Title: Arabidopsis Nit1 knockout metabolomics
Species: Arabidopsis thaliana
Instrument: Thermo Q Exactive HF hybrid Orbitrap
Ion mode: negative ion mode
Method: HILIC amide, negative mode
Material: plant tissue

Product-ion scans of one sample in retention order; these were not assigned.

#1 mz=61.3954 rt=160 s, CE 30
61.3936;100 / 61.3976;38 / 61.5800;32 / 61.5904;26 / 61.7235;16 / 61.8538;95

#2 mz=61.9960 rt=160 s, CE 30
61.9870;100

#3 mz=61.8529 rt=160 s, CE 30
61.9870;100

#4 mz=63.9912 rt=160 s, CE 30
63.9913;100

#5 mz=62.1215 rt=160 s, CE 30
61.9870;100

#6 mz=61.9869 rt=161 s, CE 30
61.9870;100

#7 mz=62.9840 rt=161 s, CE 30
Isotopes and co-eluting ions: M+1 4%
62.9841;100 / 62.9910;31

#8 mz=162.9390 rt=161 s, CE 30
61.9870;100 / 116.9197;14

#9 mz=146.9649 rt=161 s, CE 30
61.9870;100

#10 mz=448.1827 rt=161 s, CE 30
61.9870;100

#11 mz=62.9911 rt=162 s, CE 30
62.9841;100 / 62.9908;29

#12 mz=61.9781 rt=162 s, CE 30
61.9870;100

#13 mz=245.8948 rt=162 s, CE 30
61.9870;100 / 199.9014;41 / 245.8949;42

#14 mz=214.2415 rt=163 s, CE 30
61.9870;77 / 103.9190;100 / 122.8928;15 / 149.9121;51 / 167.9225;6 / 168.8864;6 / 186.8971;17 / 195.9057;17

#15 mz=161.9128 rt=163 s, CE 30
61.9870;9 / 115.9195;100 / 161.9127;29

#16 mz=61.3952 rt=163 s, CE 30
61.3936;62 / 61.3976;24 / 61.5793;18 / 61.8529;100

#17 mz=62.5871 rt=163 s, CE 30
61.9869;100 / 62.9839;3 / 62.9910;1

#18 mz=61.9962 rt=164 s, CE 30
61.9870;100

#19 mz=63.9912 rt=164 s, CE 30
63.9913;100

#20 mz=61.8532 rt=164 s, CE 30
61.9870;100

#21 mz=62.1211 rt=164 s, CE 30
61.9870;100

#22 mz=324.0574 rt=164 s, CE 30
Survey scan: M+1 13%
61.9870;100 / 175.0245;5

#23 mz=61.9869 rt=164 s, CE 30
61.9870;100

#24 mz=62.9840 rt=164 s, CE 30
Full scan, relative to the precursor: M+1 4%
62.9841;100 / 62.9909;29

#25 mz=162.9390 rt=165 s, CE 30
61.9870;100 / 116.9197;12

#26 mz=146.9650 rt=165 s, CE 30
61.9870;100

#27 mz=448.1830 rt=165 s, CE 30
61.9870;100

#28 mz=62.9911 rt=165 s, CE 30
62.9841;100 / 62.9908;30

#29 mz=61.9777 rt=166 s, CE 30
61.9870;100

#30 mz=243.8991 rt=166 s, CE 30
61.9870;100 / 197.9059;45 / 243.8994;41

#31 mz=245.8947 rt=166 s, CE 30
61.9870;100 / 199.9013;38 / 245.8949;41

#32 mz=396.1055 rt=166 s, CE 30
61.9870;100 / 311.1682;5

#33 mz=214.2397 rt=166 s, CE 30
61.9870;84 / 103.9192;100 / 122.8931;8 / 149.9121;75 / 167.9236;7 / 186.8974;23 / 195.9057;24

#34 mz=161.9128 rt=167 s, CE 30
61.9870;8 / 115.9195;100 / 161.9128;30

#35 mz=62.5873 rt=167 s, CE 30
61.9869;100 / 62.9839;3 / 62.9910;1

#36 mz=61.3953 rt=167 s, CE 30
61.3931;45 / 61.3973;36 / 61.5796;18 / 61.8522;100

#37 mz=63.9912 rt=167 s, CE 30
63.9913;100

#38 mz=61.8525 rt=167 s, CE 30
61.9870;100

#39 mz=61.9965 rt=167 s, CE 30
61.9870;100

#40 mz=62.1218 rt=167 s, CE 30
61.9870;100

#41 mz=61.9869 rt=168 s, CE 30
61.9870;100

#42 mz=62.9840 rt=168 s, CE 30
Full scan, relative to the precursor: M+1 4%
62.9841;100 / 62.9910;31

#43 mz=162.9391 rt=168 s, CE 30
61.9870;100 / 116.9197;12

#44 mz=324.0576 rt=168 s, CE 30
61.9870;100 / 175.0238;6

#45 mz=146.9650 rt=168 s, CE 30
61.9870;100

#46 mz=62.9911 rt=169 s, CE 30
62.9841;100 / 62.9909;30

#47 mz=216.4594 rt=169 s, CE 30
57.1580;21 / 64.0656;27 / 92.2261;28 / 124.8901;59 / 188.8938;100

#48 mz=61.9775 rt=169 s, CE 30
61.9870;100

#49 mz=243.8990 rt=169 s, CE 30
61.9870;100 / 197.9060;44 / 243.8994;41

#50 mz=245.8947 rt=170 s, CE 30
61.9870;100 / 199.9012;41 / 245.8948;39

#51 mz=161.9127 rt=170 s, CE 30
61.9870;7 / 115.9195;100 / 161.9127;26

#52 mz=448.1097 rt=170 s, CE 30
61.9870;100

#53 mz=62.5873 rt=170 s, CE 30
61.9869;100 / 62.9839;4 / 62.9910;1

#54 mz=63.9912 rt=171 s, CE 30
63.9913;100

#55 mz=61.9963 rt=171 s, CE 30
61.9870;100

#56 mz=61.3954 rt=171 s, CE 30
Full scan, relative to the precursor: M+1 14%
61.3943;82 / 61.5800;17 / 61.8528;100

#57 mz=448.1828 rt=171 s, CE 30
61.9870;100

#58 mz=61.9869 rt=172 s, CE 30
61.9870;100

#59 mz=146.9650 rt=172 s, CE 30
61.9870;100

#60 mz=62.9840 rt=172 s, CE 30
62.9841;100 / 62.9910;31

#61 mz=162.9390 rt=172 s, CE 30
61.9870;100 / 116.9197;12

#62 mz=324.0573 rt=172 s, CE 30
61.9870;100 / 175.0239;7

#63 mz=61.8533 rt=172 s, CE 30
61.9870;100

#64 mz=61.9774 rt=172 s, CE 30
61.9870;100

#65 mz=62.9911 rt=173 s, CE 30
62.9841;100 / 62.9908;30

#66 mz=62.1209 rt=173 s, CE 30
61.9870;100

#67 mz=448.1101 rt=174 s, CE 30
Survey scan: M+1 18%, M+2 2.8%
61.9870;100

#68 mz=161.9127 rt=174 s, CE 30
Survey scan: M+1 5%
61.9870;7 / 115.9196;100 / 161.9128;27

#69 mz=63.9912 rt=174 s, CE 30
63.9912;100

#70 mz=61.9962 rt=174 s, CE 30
61.9870;100

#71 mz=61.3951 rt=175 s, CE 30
61.3936;100 / 61.5799;40 / 61.8509;83 / 61.8550;77

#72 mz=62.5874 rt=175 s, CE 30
61.9869;100 / 62.9839;2 / 62.9909;1

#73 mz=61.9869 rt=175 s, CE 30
61.9870;100

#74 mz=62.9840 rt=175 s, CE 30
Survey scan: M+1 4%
62.9841;100 / 62.9910;31

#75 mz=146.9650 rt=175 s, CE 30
61.9870;100

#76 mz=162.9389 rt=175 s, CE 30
61.9870;100 / 116.9197;10

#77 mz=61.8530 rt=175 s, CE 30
61.9870;100

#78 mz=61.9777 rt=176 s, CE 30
61.9870;100

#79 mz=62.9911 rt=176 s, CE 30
62.9841;100 / 62.9909;30

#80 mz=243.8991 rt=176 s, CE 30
61.9870;100 / 197.9060;45 / 243.8993;47

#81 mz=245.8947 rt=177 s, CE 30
61.9870;100 / 199.9012;42 / 245.8948;47

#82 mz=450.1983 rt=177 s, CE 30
61.9870;100 / 63.9913;12

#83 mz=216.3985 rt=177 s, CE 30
59.0125;34 / 85.0282;20 / 124.8900;37 / 157.0125;23 / 188.8941;100

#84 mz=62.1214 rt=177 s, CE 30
61.9870;100

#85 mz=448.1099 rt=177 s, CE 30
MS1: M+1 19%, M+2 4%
61.9870;100

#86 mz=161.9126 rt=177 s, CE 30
61.9870;8 / 115.9196;100 / 161.9127;25

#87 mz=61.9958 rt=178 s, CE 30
61.9870;100

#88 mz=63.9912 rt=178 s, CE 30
63.9913;100

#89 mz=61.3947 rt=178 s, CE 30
61.3952;100 / 61.5781;14 / 61.5904;13 / 61.8505;27 / 61.8545;64

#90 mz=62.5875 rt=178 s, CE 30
61.9869;100 / 62.9839;3 / 62.9910;1

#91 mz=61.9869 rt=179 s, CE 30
61.9870;100
